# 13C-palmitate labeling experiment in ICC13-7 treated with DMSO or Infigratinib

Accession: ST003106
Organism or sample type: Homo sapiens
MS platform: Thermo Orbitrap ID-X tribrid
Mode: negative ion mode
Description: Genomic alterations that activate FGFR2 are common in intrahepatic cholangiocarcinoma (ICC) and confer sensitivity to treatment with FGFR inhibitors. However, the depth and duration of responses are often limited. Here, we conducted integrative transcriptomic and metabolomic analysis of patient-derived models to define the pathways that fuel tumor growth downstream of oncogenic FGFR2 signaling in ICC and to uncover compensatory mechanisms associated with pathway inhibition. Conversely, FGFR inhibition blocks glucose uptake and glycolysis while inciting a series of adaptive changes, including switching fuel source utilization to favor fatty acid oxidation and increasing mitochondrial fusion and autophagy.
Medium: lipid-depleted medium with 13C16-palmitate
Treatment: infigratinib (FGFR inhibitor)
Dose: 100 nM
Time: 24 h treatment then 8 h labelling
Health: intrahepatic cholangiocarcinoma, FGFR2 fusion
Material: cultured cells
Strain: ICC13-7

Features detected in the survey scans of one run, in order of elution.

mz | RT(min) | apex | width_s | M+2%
239.095 | 9.71 | 1.4e6 | 20 | -
240.090 | 9.71 | 5.7e5 | 24 | -
136.892 | 9.71 | 3.2e5 | 15 | -
128.035 | 9.72 | 5.0e5 | 19 | -
237.096 | 9.79 | 8.4e5 | 20 | -
134.895 | 9.79 | 7.0e5 | 15 | -
237.085 | 9.79 | 5.1e5 | 15 | -
237.085 | 9.79 | 2.8e5 | 29 | -
202.082 | 9.79 | 2.0e5 | 15 | -
130.087 | 9.79 | 1.5e5 | 15 | -
237.103 | 9.79 | 1.3e5 | 15 | -
189.079 | 9.79 | 1.2e5 | 10 | -
146.046 | 9.79 | 1.0e5 | 15 | -
175.043 | 9.81 | 2.9e5 | 15 | -
299.092 | 9.87 | 1.5e6 | 29 | -
713.288 | 9.87 | 1.2e6 | 29 | 10
951.387 | 9.87 | 3.7e5 | 20 | -
136.892 | 9.87 | 2.5e5 | 15 | -
241.091 | 9.87 | 2.3e5 | 20 | -
79.957 | 9.87 | 1.8e5 | 15 | -
213.078 | 9.87 | 1.3e5 | 177 | -
301.088 | 9.87 | 1.0e5 | 25 | -
173.608 | 9.87 | 9.3e4 | 15 | -
146.046 | 9.96 | 5.9e5 | 10 | 2
189.079 | 9.96 | 5.0e5 | 18 | 1
136.892 | 9.96 | 4.4e5 | 10 | -
203.090 | 9.96 | 2.0e5 | 24 | -
497.172 | 9.96 | 1.6e5 | 48 | -
131.057 | 9.96 | 1.5e5 | 10 | -
122.086 | 9.96 | 1.1e5 | 10 | -
233.166 | 9.96 | 9.6e4 | 52 | -
134.895 | 9.97 | 1.6e6 | 5 | -
187.072 | 9.97 | 9.9e5 | 10 | -
146.046 | 9.97 | 8.4e5 | 19 | 28
189.079 | 9.97 | 4.7e5 | 15 | 1
187.038 | 9.97 | 1.3e5 | 10 | -
136.892 | 10.03 | 1.6e6 | 14 | -
116.072 | 10.03 | 1.4e6 | 10 | 1
239.066 | 10.03 | 8.2e5 | 19 | 27
143.057 | 10.03 | 2.4e5 | 15 | -
132.900 | 10.03 | 1.9e5 | 10 | -
116.929 | 10.03 | 1.9e5 | 19 | -
175.043 | 10.05 | 1.3e6 | 15 | 3
146.046 | 10.05 | 8.3e5 | 9 | 28
135.895 | 10.05 | 7.7e5 | 9 | -
137.892 | 10.05 | 2.3e5 | 14 | -
132.900 | 10.05 | 1.9e5 | 14 | -
130.087 | 10.05 | 1.7e5 | 29 | -
116.929 | 10.05 | 1.5e5 | 24 | -
119.035 | 10.05 | 8.3e4 | 10 | -
114.056 | 10.11 | 6.6e5 | 10 | 1
132.900 | 10.11 | 3.8e5 | 14 | -
122.085 | 10.11 | 2.8e5 | 14 | -
287.122 | 10.11 | 2.3e5 | 23 | -
295.050 | 10.11 | 1.4e5 | 18 | -
460.197 | 10.11 | 8.5e4 | 18 | -
116.072 | 10.13 | 9.6e5 | 10 | -
151.061 | 10.13 | 4.3e5 | 15 | 1
189.035 | 10.13 | 1.6e5 | 9 | -
258.075 | 10.19 | 1.5e6 | 23 | 31
222.098 | 10.19 | 6.3e5 | 23 | -
103.015 | 10.19 | 2.4e5 | 9 | -
347.154 | 10.19 | 1.3e5 | 23 | -
120.070 | 10.19 | 1.2e5 | 9 | -
92.928 | 10.19 | 1.1e5 | 14 | -
94.981 | 10.26 | 1.2e6 | 18 | -
175.043 | 10.26 | 1.0e6 | 18 | -
151.061 | 10.26 | 3.8e5 | 14 | -
103.015 | 10.26 | 2.9e5 | 14 | -
395.131 | 10.26 | 2.4e5 | 32 | 31
116.928 | 10.26 | 2.0e5 | 18 | -
120.070 | 10.26 | 1.3e5 | 13 | -
114.056 | 10.28 | 7.7e5 | 18 | 2
135.895 | 10.28 | 6.6e5 | 14 | 2
116.072 | 10.28 | 5.8e5 | 9 | -
175.043 | 10.28 | 5.4e5 | 14 | -
189.035 | 10.28 | 1.7e5 | 14 | 1
76.970 | 10.34 | 5.9e5 | 46 | -
187.038 | 10.34 | 5.5e5 | 14 | -
171.066 | 10.34 | 4.7e5 | 6 | -
103.015 | 10.34 | 1.7e5 | 14 | -
175.043 | 10.36 | 9.3e5 | 28 | -
114.056 | 10.36 | 8.9e5 | 18 | -
171.066 | 10.36 | 4.7e5 | 14 | -
116.929 | 10.42 | 1.9e5 | 32 | -
187.038 | 10.43 | 2.5e5 | 13 | -
171.066 | 10.49 | 1.5e6 | 9 | -
173.057 | 10.49 | 1.1e6 | 6 | -
215.033 | 10.49 | 4.4e5 | 14 | -
275.122 | 10.49 | 1.7e5 | 23 | -
127.076 | 10.49 | 1.6e5 | 18 | -
215.090 | 10.49 | 1.6e5 | 18 | -
143.057 | 10.49 | 1.3e5 | 14 | -
208.935 | 10.49 | 1.1e5 | 23 | -
203.090 | 10.49 | 1.0e5 | 23 | -
173.057 | 10.51 | 8.5e5 | 14 | -
388.118 | 10.57 | 1.3e5 | 23 | -
203.067 | 10.57 | 8.4e4 | 23 | -
75.009 | 10.57 | 8.2e4 | 23 | -
171.066 | 10.59 | 1.1e6 | 13 | -
187.098 | 10.59 | 9.5e4 | 17 | -
217.030 | 10.65 | 7.4e5 | 18 | -
135.895 | 10.65 | 7.4e5 | 18 | 28
157.053 | 10.65 | 6.4e5 | 5 | -
132.900 | 10.65 | 3.2e5 | 23 | -
467.163 | 10.65 | 1.9e5 | 27 | 19
455.163 | 10.65 | 1.5e5 | 18 | -
209.033 | 10.65 | 1.3e5 | 23 | -
131.046 | 10.65 | 1.3e5 | 14 | -
231.015 | 10.65 | 1.2e5 | 18 | -
179.056 | 10.65 | 1.2e5 | 5 | -
157.037 | 10.65 | 1.2e5 | 5 | -
174.054 | 10.65 | 9.8e4 | 10 | -
155.046 | 10.66 | 1.4e6 | 10 | 1
114.020 | 10.66 | 1.0e5 | 14 | -
146.082 | 10.72 | 1.5e6 | 5 | -
101.024 | 10.72 | 7.1e5 | 9 | -
222.098 | 10.72 | 6.0e5 | 14 | -
94.925 | 10.72 | 2.7e5 | 18 | -
70.946 | 10.72 | 9.9e4 | 27 | -
404.113 | 10.72 | 9.7e4 | 23 | -
146.082 | 10.74 | 8.5e5 | 9 | -
157.037 | 10.74 | 3.5e5 | 14 | -
116.929 | 10.74 | 8.6e4 | 14 | -
232.051 | 10.80 | 2.7e5 | 23 | -
157.053 | 10.80 | 2.5e5 | 9 | -
73.030 | 10.80 | 1.7e5 | 18 | -
234.048 | 10.80 | 1.7e5 | 18 | -
146.082 | 10.81 | 1.3e6 | 14 | -
135.895 | 10.81 | 3.7e5 | 24 | -
179.056 | 10.81 | 2.2e5 | 22 | -
180.067 | 10.81 | 1.9e5 | 8 | -
217.030 | 10.87 | 1.5e6 | 19 | -
101.024 | 10.87 | 9.1e5 | 9 | -
157.037 | 10.87 | 1.4e5 | 9 | -
72.943 | 10.87 | 1.4e5 | 32 | -
173.059 | 10.87 | 9.1e4 | 23 | -
196.075 | 10.89 | 1.3e6 | 13 | -
180.067 | 10.89 | 1.1e6 | 9 | 1
146.082 | 10.89 | 5.9e5 | 18 | -
190.094 | 10.89 | 2.3e5 | 9 | -
181.070 | 10.89 | 9.6e4 | 13 | -
376.118 | 10.95 | 6.6e5 | 19 | 27
135.895 | 10.95 | 5.0e5 | 18 | 24
216.036 | 10.95 | 2.6e5 | 28 | 31
302.055 | 10.95 | 2.2e5 | 19 | -
383.131 | 10.95 | 1.4e5 | 19 | -
180.067 | 10.97 | 6.1e5 | 9 | 1
135.895 | 10.97 | 2.0e5 | 9 | 61
247.041 | 11.03 | 1.1e6 | 23 | 34
180.067 | 11.03 | 8.1e5 | 9 | 1
76.970 | 11.03 | 3.3e5 | 33 | -
208.935 | 11.03 | 2.0e5 | 19 | -
116.929 | 11.03 | 1.2e5 | 9 | -
142.973 | 11.03 | 1.1e5 | 14 | -
99.926 | 11.03 | 8.5e4 | 58 | -
215.035 | 11.03 | 8.4e4 | 28 | -
210.932 | 11.03 | 8.2e4 | 24 | -
175.043 | 11.11 | 2.2e5 | 24 | -
132.900 | 11.11 | 1.2e5 | 24 | -
135.895 | 11.12 | 2.2e5 | 28 | -
70.946 | 11.19 | 4.2e5 | 28 | -
386.103 | 11.19 | 4.1e5 | 33 | 30
212.023 | 11.19 | 1.8e5 | 19 | -
116.929 | 11.20 | 8.9e4 | 14 | -
137.892 | 11.20 | 8.5e4 | 33 | -
311.045 | 11.27 | 1.9e5 | 19 | -
89.970 | 11.27 | 1.8e5 | 29 | -
404.113 | 11.27 | 8.1e4 | 34 | -
92.928 | 11.43 | 5.4e5 | 40 | -
136.892 | 11.43 | 5.1e5 | 15 | -
94.925 | 11.43 | 3.9e5 | 49 | -
123.949 | 11.43 | 1.6e5 | 25 | -
149.046 | 11.43 | 9.5e4 | 14 | -
134.895 | 11.45 | 7.2e5 | 6 | -
175.043 | 11.45 | 1.3e5 | 38 | -
135.895 | 11.45 | 8.3e4 | 10 | -
217.048 | 11.51 | 1.3e6 | 20 | -
72.943 | 11.51 | 7.8e5 | 25 | -
136.892 | 11.51 | 4.9e5 | 20 | -
219.045 | 11.51 | 4.3e5 | 20 | -
181.072 | 11.51 | 1.6e5 | 10 | 2
106.923 | 11.51 | 1.0e5 | 25 | -
135.895 | 11.53 | 1.7e5 | 20 | 13
70.946 | 11.60 | 1.0e6 | 15 | -
134.895 | 11.61 | 5.7e5 | 16 | 56
140.976 | 11.68 | 1.6e6 | 35 | -
142.973 | 11.68 | 1.5e6 | 25 | -
134.895 | 11.68 | 1.1e6 | 19 | 29
135.030 | 11.68 | 2.5e5 | 6 | 3
125.946 | 11.68 | 2.0e5 | 26 | -
462.989 | 11.68 | 1.1e5 | 34 | -
245.043 | 11.77 | 1.1e6 | 20 | -
195.976 | 11.77 | 8.8e5 | 30 | -
72.943 | 11.77 | 7.4e5 | 20 | -
216.036 | 11.77 | 5.6e5 | 34 | 33
144.970 | 11.77 | 4.3e5 | 35 | -
171.006 | 11.77 | 2.0e5 | 10 | -
248.979 | 11.77 | 1.6e5 | 39 | -
250.976 | 11.77 | 1.5e5 | 34 | -
